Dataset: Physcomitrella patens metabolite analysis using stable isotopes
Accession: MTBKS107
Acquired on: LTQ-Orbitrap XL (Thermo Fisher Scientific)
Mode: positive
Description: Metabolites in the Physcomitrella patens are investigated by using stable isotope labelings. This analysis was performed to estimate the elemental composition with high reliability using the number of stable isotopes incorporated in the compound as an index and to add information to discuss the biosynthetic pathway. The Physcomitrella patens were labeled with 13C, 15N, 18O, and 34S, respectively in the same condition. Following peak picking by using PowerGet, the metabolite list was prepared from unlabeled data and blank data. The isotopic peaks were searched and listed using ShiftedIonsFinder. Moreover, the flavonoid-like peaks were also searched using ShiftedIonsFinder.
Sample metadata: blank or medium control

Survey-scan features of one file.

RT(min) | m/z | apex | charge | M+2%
51.06 | 659.513 | 1.9e4 | - | -
51.06 | 771.654 | 1.1e4 | - | -
51.06 | 802.568 | 1.0e4 | - | -
51.06 | 364.342 | 9.4e3 | - | -
51.06 | 684.541 | 9.0e3 | - | -
51.06 | 490.338 | 8.2e3 | - | -
51.06 | 188.632 | 7.7e3 | - | -
51.06 | 188.639 | 7.7e3 | - | -
51.06 | 568.530 | 7.5e3 | - | -
51.06 | 188.619 | 7.3e3 | - | -
51.06 | 576.338 | 7.3e3 | - | -
51.06 | 420.405 | 7.2e3 | - | -
51.06 | 642.531 | 6.9e3 | - | -
51.06 | 462.343 | 6.1e3 | - | -
51.10 | 440.286 | 1.1e4 | - | -
51.10 | 632.473 | 1.1e4 | - | -
51.10 | 524.343 | 1.0e4 | - | -
51.10 | 434.239 | 9.4e3 | - | -
51.10 | 580.369 | 9.1e3 | - | -
51.10 | 804.547 | 9.1e3 | - | -
51.10 | 759.277 | 9.0e3 | - | -
51.10 | 188.632 | 8.6e3 | - | -
51.10 | 362.217 | 8.0e3 | - | -
51.10 | 600.520 | 7.8e3 | - | -
51.10 | 556.457 | 7.7e3 | - | -
51.10 | 188.631 | 7.6e3 | - | -
51.10 | 188.637 | 7.6e3 | - | -
51.10 | 378.249 | 7.3e3 | - | -
51.10 | 740.640 | 7.1e3 | - | -
51.10 | 188.645 | 6.5e3 | - | -
51.10 | 188.617 | 6.4e3 | - | -
51.10 | 188.615 | 6.2e3 | - | -
51.10 | 744.526 | 6.1e3 | - | -
51.10 | 566.354 | 5.6e3 | - | -
51.15 | 468.390 | 1.7e4 | - | -
51.15 | 410.239 | 9.8e3 | - | -
51.15 | 468.332 | 9.5e3 | - | -
51.15 | 712.572 | 9.5e3 | - | -
51.15 | 730.583 | 9.4e3 | - | -
51.15 | 834.615 | 8.1e3 | - | -
51.15 | 716.604 | 7.3e3 | - | -
51.19 | 659.223 | 1.5e4 | - | -
51.19 | 1104.968 | 1.4e4 | - | -
51.19 | 707.514 | 1.3e4 | - | -
51.19 | 518.398 | 1.1e4 | - | -
51.19 | 530.405 | 8.9e3 | - | -
51.19 | 1031.317 | 8.6e3 | - | -
51.19 | 392.337 | 7.7e3 | - | -
51.19 | 199.180 | 7.1e3 | - | -
51.19 | 620.365 | 7.1e3 | - | -
51.23 | 421.379 | 1.8e4 | - | -
51.23 | 436.363 | 1.6e4 | - | -
51.23 | 444.378 | 1.6e4 | - | -
51.23 | 889.233 | 1.5e4 | - | -
51.23 | 643.210 | 1.5e4 | - | -
51.23 | 510.437 | 1.2e4 | - | -
51.23 | 452.358 | 1.0e4 | - | -
51.23 | 546.364 | 9.5e3 | - | -
51.23 | 756.635 | 9.4e3 | - | -
51.23 | 704.426 | 9.2e3 | - | -
51.23 | 522.291 | 6.9e3 | - | -
51.23 | 514.447 | 6.7e3 | - | -
51.28 | 182.985 | 1.7e4 | - | -
51.28 | 568.333 | 1.1e4 | - | -
51.28 | 554.318 | 9.5e3 | - | -
51.28 | 596.364 | 8.8e3 | - | -
51.32 | 632.188 | 1.9e4 | - | -
51.32 | 428.338 | 1.7e4 | - | -
51.32 | 816.214 | 1.7e4 | 1 | -
51.32 | 172.956 | 1.6e4 | - | -
51.32 | 452.395 | 1.6e4 | - | -
51.32 | 613.165 | 1.5e4 | - | -
51.32 | 715.592 | 1.4e4 | - | -
51.32 | 198.075 | 1.4e4 | - | -
51.32 | 648.396 | 1.0e4 | - | -
51.32 | 604.442 | 9.4e3 | - | -
51.32 | 688.573 | 9.4e3 | - | -
51.32 | 734.238 | 8.0e3 | - | -
51.32 | 487.447 | 7.7e3 | - | -
51.32 | 776.553 | 7.1e3 | - | -
51.36 | 1103.965 | 1.6e4 | - | -
51.36 | 790.588 | 9.9e3 | - | -
51.36 | 692.495 | 9.0e3 | - | -
51.36 | 546.400 | 7.5e3 | - | -
51.41 | 706.438 | 1.1e4 | - | -
51.41 | 1287.172 | 7.7e3 | - | -
51.41 | 374.098 | 6.6e3 | - | -
51.45 | 540.411 | 1.0e4 | - | -
51.49 | 572.452 | 1.2e4 | - | -
51.49 | 463.327 | 1.2e4 | - | -
51.49 | 578.390 | 1.1e4 | - | -
51.49 | 627.378 | 1.1e4 | - | -
51.49 | 558.437 | 1.0e4 | - | -
51.49 | 378.249 | 7.5e3 | - | -
51.54 | 363.311 | 1.4e4 | - | -
51.54 | 595.345 | 1.4e4 | - | -
51.54 | 578.354 | 1.2e4 | - | -
51.54 | 399.347 | 1.1e4 | - | -
51.54 | 496.385 | 1.0e4 | - | -
51.54 | 544.457 | 9.8e3 | - | -
51.54 | 731.551 | 7.7e3 | - | -
51.54 | 550.359 | 7.5e3 | - | -
51.54 | 524.416 | 7.4e3 | - | -
51.54 | 377.326 | 6.9e3 | - | -
51.54 | 502.374 | 6.1e3 | - | -
51.58 | 746.562 | 1.5e4 | - | -
51.58 | 480.390 | 1.5e4 | - | -
51.58 | 598.489 | 1.2e4 | - | -
51.58 | 662.411 | 9.4e3 | - | -
51.58 | 654.603 | 9.3e3 | - | -
51.58 | 586.504 | 8.0e3 | - | -
51.58 | 484.312 | 7.2e3 | - | -
51.63 | 958.688 | 9.6e3 | - | -
51.63 | 514.411 | 8.8e3 | - | -
51.63 | 758.541 | 8.3e3 | - | -
51.63 | 620.401 | 7.8e3 | - | -
51.67 | 672.505 | 1.7e4 | - | -
51.67 | 336.311 | 1.7e4 | - | -
51.67 | 704.495 | 1.6e4 | - | -
51.67 | 630.458 | 1.5e4 | - | -
51.67 | 350.327 | 1.1e4 | - | -
51.67 | 570.472 | 8.9e3 | - | -
51.67 | 670.598 | 8.0e3 | - | -
51.67 | 732.457 | 7.7e3 | - | -
51.67 | 402.249 | 7.3e3 | - | -
51.71 | 630.204 | 1.6e4 | - | -
51.71 | 644.473 | 1.6e4 | - | -
51.71 | 618.494 | 1.5e4 | - | -
51.71 | 492.462 | 1.4e4 | - | -
51.71 | 528.426 | 1.1e4 | - | -
51.71 | 632.510 | 8.8e3 | - | -
51.71 | 282.222 | 8.6e3 | - | -
51.71 | 560.416 | 8.1e3 | - | -
51.71 | 963.252 | 7.9e3 | - | -
51.71 | 566.317 | 6.5e3 | - | -
51.76 | 418.244 | 9.1e3 | - | -
51.76 | 522.291 | 5.7e3 | - | -
51.80 | 644.207 | 1.3e4 | - | -
51.80 | 392.228 | 1.2e4 | - | -
51.80 | 704.425 | 9.2e3 | - | -
51.80 | 418.280 | 8.1e3 | - | -
51.80 | 718.547 | 7.5e3 | - | -
51.84 | 530.442 | 1.7e4 | - | -
51.84 | 706.437 | 1.1e4 | - | -
51.84 | 618.458 | 1.1e4 | - | -
51.84 | 747.456 | 7.3e3 | - | -
51.89 | 518.405 | 1.8e4 | - | -
51.89 | 820.542 | 1.6e4 | - | -
51.89 | 426.394 | 9.7e3 | - | -
51.89 | 616.515 | 7.9e3 | - | -
51.89 | 668.617 | 6.6e3 | - | -
51.93 | 702.515 | 1.8e4 | - | -
51.93 | 424.306 | 1.4e4 | - | -
51.93 | 890.233 | 1.1e4 | - | -
51.98 | 834.557 | 1.8e4 | 1 | -
51.98 | 646.489 | 1.3e4 | - | -
51.98 | 429.261 | 1.1e4 | - | -
51.98 | 420.351 | 1.0e4 | - | -
51.98 | 590.426 | 1.0e4 | - | -
51.98 | 463.381 | 8.0e3 | - | -
51.98 | 476.358 | 8.0e3 | - | -
51.98 | 406.280 | 7.1e3 | - | -
52.02 | 588.484 | 1.2e4 | - | -
52.02 | 552.535 | 1.1e4 | - | -
52.02 | 670.525 | 1.0e4 | - | -
52.02 | 562.395 | 1.0e4 | - | -
52.02 | 644.405 | 9.8e3 | - | -
52.02 | 617.482 | 9.2e3 | - | -
52.02 | 448.254 | 9.0e3 | - | -
52.02 | 478.265 | 8.7e3 | - | -
52.02 | 544.421 | 8.7e3 | - | -
52.02 | 586.504 | 8.6e3 | - | -
52.02 | 516.390 | 8.6e3 | - | -
52.02 | 570.509 | 7.9e3 | - | -
52.02 | 751.496 | 7.6e3 | - | -
52.02 | 568.530 | 7.0e3 | - | -
52.02 | 684.541 | 6.9e3 | - | -
52.02 | 694.583 | 6.7e3 | - | -
52.06 | 755.659 | 1.4e4 | - | -
52.06 | 429.089 | 1.3e4 | - | -
52.06 | 594.531 | 1.2e4 | - | -
52.06 | 588.447 | 1.1e4 | - | -
52.06 | 642.494 | 9.4e3 | - | -
52.06 | 528.462 | 8.2e3 | - | -
52.06 | 670.468 | 7.8e3 | - | -
52.06 | 628.551 | 7.7e3 | - | -
52.11 | 862.589 | 1.8e4 | 1 | -
52.11 | 700.536 | 1.6e4 | - | -
52.11 | 198.080 | 1.4e4 | - | -
52.11 | 756.635 | 1.2e4 | - | -
52.11 | 674.484 | 1.0e4 | - | -
52.11 | 564.338 | 8.6e3 | - | -
52.11 | 614.536 | 8.2e3 | - | -
52.11 | 560.416 | 8.2e3 | - | -
52.11 | 612.556 | 8.1e3 | - | -
52.11 | 764.640 | 8.1e3 | - | -
52.11 | 723.143 | 8.0e3 | - | -
52.11 | 612.359 | 7.0e3 | - | -
52.15 | 922.764 | 1.7e4 | - | -
52.15 | 625.577 | 1.4e4 | - | -
52.15 | 674.594 | 1.1e4 | - | -
52.15 | 890.620 | 1.1e4 | - | -
52.15 | 600.447 | 1.0e4 | - | -
52.15 | 1287.172 | 9.2e3 | - | -
52.15 | 690.516 | 9.2e3 | - | -
52.15 | 649.124 | 9.0e3 | - | -
52.15 | 619.440 | 8.9e3 | - | -
52.15 | 514.411 | 8.0e3 | - | -
52.15 | 712.572 | 7.8e3 | - | -
52.15 | 434.239 | 7.7e3 | - | -
52.15 | 598.504 | 7.7e3 | - | -
52.15 | 719.514 | 7.5e3 | - | -
52.15 | 188.634 | 7.1e3 | - | -
52.15 | 188.640 | 6.7e3 | - | -
52.20 | 474.379 | 1.6e4 | - | -
52.20 | 540.338 | 1.3e4 | - | -
52.20 | 670.562 | 1.2e4 | - | -
52.20 | 616.614 | 8.7e3 | - | -
52.20 | 378.249 | 7.7e3 | - | -
52.24 | 522.473 | 1.5e4 | - | -
52.24 | 688.536 | 1.5e4 | - | -
52.24 | 646.417 | 1.4e4 | - | -
52.24 | 574.395 | 1.3e4 | - | -
52.24 | 512.431 | 1.3e4 | - | -
52.24 | 702.551 | 1.2e4 | - | -
52.24 | 492.281 | 1.1e4 | - | -
52.24 | 650.484 | 9.4e3 | - | -
52.24 | 422.239 | 8.9e3 | - | -
52.24 | 673.545 | 8.7e3 | - | -
52.24 | 626.536 | 8.6e3 | - | -
52.24 | 432.296 | 7.7e3 | - | -
52.24 | 1224.345 | 6.5e3 | - | -
52.29 | 776.516 | 1.3e4 | - | -
52.29 | 520.348 | 1.2e4 | - | -
52.29 | 789.592 | 1.2e4 | - | -
52.29 | 618.385 | 1.1e4 | - | -
52.29 | 653.572 | 1.1e4 | - | -
52.29 | 747.457 | 9.9e3 | - | -
52.29 | 546.364 | 8.5e3 | - | -
52.29 | 282.279 | 8.4e3 | - | -
52.29 | 656.582 | 8.2e3 | - | -
52.33 | 748.485 | 1.4e4 | - | -
52.33 | 463.382 | 9.2e3 | - | -
52.37 | 430.353 | 1.3e4 | - | -
52.37 | 802.604 | 8.8e3 | - | -
52.37 | 420.405 | 8.5e3 | - | -
52.37 | 830.599 | 7.6e3 | - | -
52.37 | 170.096 | 7.4e3 | - | -
52.42 | 575.413 | 1.2e4 | - | -
52.42 | 185.117 | 8.1e3 | - | -
52.42 | 542.478 | 8.1e3 | - | -
52.42 | 598.468 | 7.3e3 | - | -
52.42 | 753.440 | 7.1e3 | - | -
52.46 | 544.513 | 1.2e4 | - | -
52.46 | 421.353 | 9.4e3 | - | -
52.51 | 450.364 | 1.7e4 | - | -
52.51 | 423.274 | 1.6e4 | - | -
52.51 | 672.526 | 1.5e4 | - | -
52.51 | 578.354 | 1.3e4 | - | -
52.51 | 490.483 | 1.1e4 | - | -
52.51 | 619.425 | 9.3e3 | - | -
52.55 | 560.452 | 1.4e4 | - | -
52.55 | 520.434 | 1.4e4 | - | -
52.55 | 516.302 | 7.5e3 | - | -
52.55 | 530.405 | 7.5e3 | - | -
52.60 | 556.276 | 9.2e3 | - | -
52.64 | 531.387 | 1.5e4 | - | -
52.64 | 456.405 | 1.3e4 | - | -
52.64 | 600.520 | 1.0e4 | - | -
52.64 | 511.440 | 9.4e3 | - | -
52.64 | 846.594 | 9.2e3 | - | -
52.64 | 544.421 | 8.9e3 | - | -
52.64 | 716.605 | 7.5e3 | - | -
52.64 | 707.207 | 6.4e3 | - | -
52.68 | 551.392 | 1.1e4 | - | -
52.68 | 640.551 | 6.2e3 | - | -
52.73 | 195.123 | 1.1e4 | - | -
52.73 | 478.265 | 6.9e3 | - | -
52.77 | 574.468 | 1.8e4 | - | -
52.77 | 460.291 | 1.2e4 | - | -
52.77 | 654.603 | 8.0e3 | - | -
52.77 | 532.353 | 7.9e3 | - | -
52.77 | 868.262 | 7.8e3 | - | -
52.77 | 710.630 | 7.6e3 | - | -
52.77 | 448.254 | 7.4e3 | - | -
52.77 | 566.317 | 6.7e3 | - | -
52.77 | 649.465 | 6.4e3 | - | -
52.77 | 696.614 | 6.3e3 | - | -
52.82 | 714.588 | 1.9e4 | - | -
52.82 | 560.380 | 1.5e4 | - | -
52.82 | 467.414 | 1.5e4 | - | -
52.82 | 496.421 | 1.4e4 | - | -
52.82 | 656.510 | 1.2e4 | - | -
52.82 | 598.504 | 1.0e4 | - | -
52.82 | 570.473 | 9.9e3 | - | -
52.82 | 528.462 | 9.8e3 | - | -
52.82 | 758.542 | 9.1e3 | - | -
52.82 | 572.489 | 8.5e3 | - | -
52.82 | 614.536 | 8.2e3 | - | -
52.82 | 432.296 | 8.1e3 | - | -
52.82 | 726.588 | 7.7e3 | - | -
52.82 | 895.493 | 7.3e3 | - | -
52.82 | 1106.640 | 7.3e3 | - | -
52.82 | 576.411 | 7.3e3 | - | -
52.82 | 514.411 | 6.5e3 | - | -
52.91 | 674.521 | 1.3e4 | - | -
52.91 | 670.525 | 9.1e3 | - | -
52.95 | 498.415 | 1.7e4 | - | -
52.95 | 732.457 | 1.0e4 | - | -
52.95 | 543.474 | 1.0e4 | - | -
52.95 | 586.504 | 9.3e3 | - | -
52.95 | 522.291 | 7.2e3 | - | -
52.99 | 450.379 | 1.5e4 | - | -
52.99 | 452.395 | 1.5e4 | - | -
52.99 | 848.573 | 1.3e4 | - | -
52.99 | 556.457 | 1.1e4 | - | -
52.99 | 494.405 | 9.8e3 | - | -
52.99 | 484.275 | 7.7e3 | - | -
53.04 | 1103.661 | 1.8e4 | 2 | -
53.04 | 623.376 | 1.1e4 | - | -
53.04 | 835.561 | 1.1e4 | - | -
53.04 | 876.605 | 8.0e3 | - | -
53.04 | 712.573 | 7.8e3 | - | -
53.04 | 616.515 | 7.1e3 | - | -
53.13 | 397.379 | 1.6e4 | - | -
53.13 | 696.476 | 1.0e4 | - | -
53.13 | 602.499 | 9.3e3 | - | -
53.13 | 532.353 | 6.8e3 | - | -
53.17 | 604.478 | 1.4e4 | - | -
53.17 | 395.356 | 1.4e4 | - | -
53.17 | 198.086 | 1.2e4 | - | -
53.17 | 834.292 | 1.0e4 | - | -
53.17 | 770.614 | 9.3e3 | - | -
53.22 | 585.520 | 1.8e4 | - | -
53.22 | 279.159 | 1.6e4 | - | -
53.22 | 708.512 | 1.4e4 | - | -
53.22 | 500.431 | 1.4e4 | - | -
53.22 | 554.426 | 1.3e4 | - | -
53.22 | 480.317 | 1.1e4 | - | -
53.22 | 476.358 | 9.8e3 | - | -
53.22 | 1312.575 | 8.7e3 | - | -
53.22 | 710.492 | 7.7e3 | - | -
53.26 | 855.245 | 1.6e4 | - | -
53.26 | 491.457 | 1.2e4 | - | -
53.26 | 500.307 | 1.2e4 | - | -
53.26 | 550.629 | 1.2e4 | - | -
53.26 | 660.505 | 1.1e4 | - | -
53.26 | 945.199 | 1.0e4 | - | -
53.26 | 664.500 | 1.0e4 | - | -
53.26 | 430.353 | 9.9e3 | - | -
53.26 | 542.442 | 9.9e3 | - | -
53.26 | 612.556 | 9.7e3 | - | -
53.26 | 682.598 | 9.5e3 | - | -
53.26 | 590.426 | 9.1e3 | - | -
53.26 | 406.280 | 8.8e3 | - | -
53.26 | 378.249 | 7.3e3 | - | -
53.26 | 719.515 | 6.8e3 | - | -
53.31 | 692.495 | 1.8e4 | - | -
53.31 | 422.327 | 1.6e4 | - | -
53.31 | 793.443 | 1.6e4 | - | -
53.31 | 371.316 | 1.5e4 | - | -
53.31 | 726.624 | 1.5e4 | - | -
53.31 | 1251.376 | 1.5e4 | 1 | -
53.31 | 380.228 | 1.5e4 | - | -
53.31 | 614.463 | 1.4e4 | - | -
53.31 | 730.583 | 1.3e4 | - | -
53.31 | 366.373 | 1.2e4 | - | -
53.31 | 492.317 | 1.1e4 | - | -
53.31 | 105.811 | 1.1e4 | - | -
53.31 | 737.481 | 1.1e4 | - | -
53.31 | 578.313 | 1.1e4 | - | -
53.31 | 514.447 | 1.1e4 | - | -
53.31 | 453.340 | 1.1e4 | - | -
53.31 | 636.469 | 1.0e4 | - | -
53.31 | 188.626 | 9.2e3 | - | -
53.31 | 478.353 | 8.9e3 | - | -
53.31 | 188.630 | 8.4e3 | - | -
53.31 | 478.265 | 8.4e3 | - | -
53.31 | 570.509 | 8.3e3 | - | -
53.31 | 188.632 | 8.1e3 | - | -
53.31 | 188.617 | 8.0e3 | - | -
53.31 | 522.291 | 7.9e3 | - | -
53.31 | 188.624 | 7.1e3 | - | -
53.31 | 626.571 | 7.0e3 | - | -
53.35 | 426.270 | 1.8e4 | - | -
53.35 | 476.467 | 1.7e4 | - | -
53.35 | 424.254 | 1.6e4 | - | -
53.35 | 442.265 | 1.6e4 | - | -
53.35 | 1105.336 | 1.6e4 | - | -
53.35 | 422.290 | 1.6e4 | - | -
53.35 | 364.342 | 1.5e4 | - | -
53.35 | 198.090 | 1.4e4 | - | -
53.35 | 476.286 | 1.3e4 | - | -
53.35 | 632.510 | 1.3e4 | - | -
53.35 | 644.405 | 1.2e4 | - | -
53.35 | 462.452 | 1.2e4 | - | -
53.35 | 536.307 | 1.1e4 | - | -
53.35 | 628.551 | 1.1e4 | - | -
53.35 | 429.261 | 1.1e4 | - | -
53.35 | 1296.364 | 1.1e4 | - | -
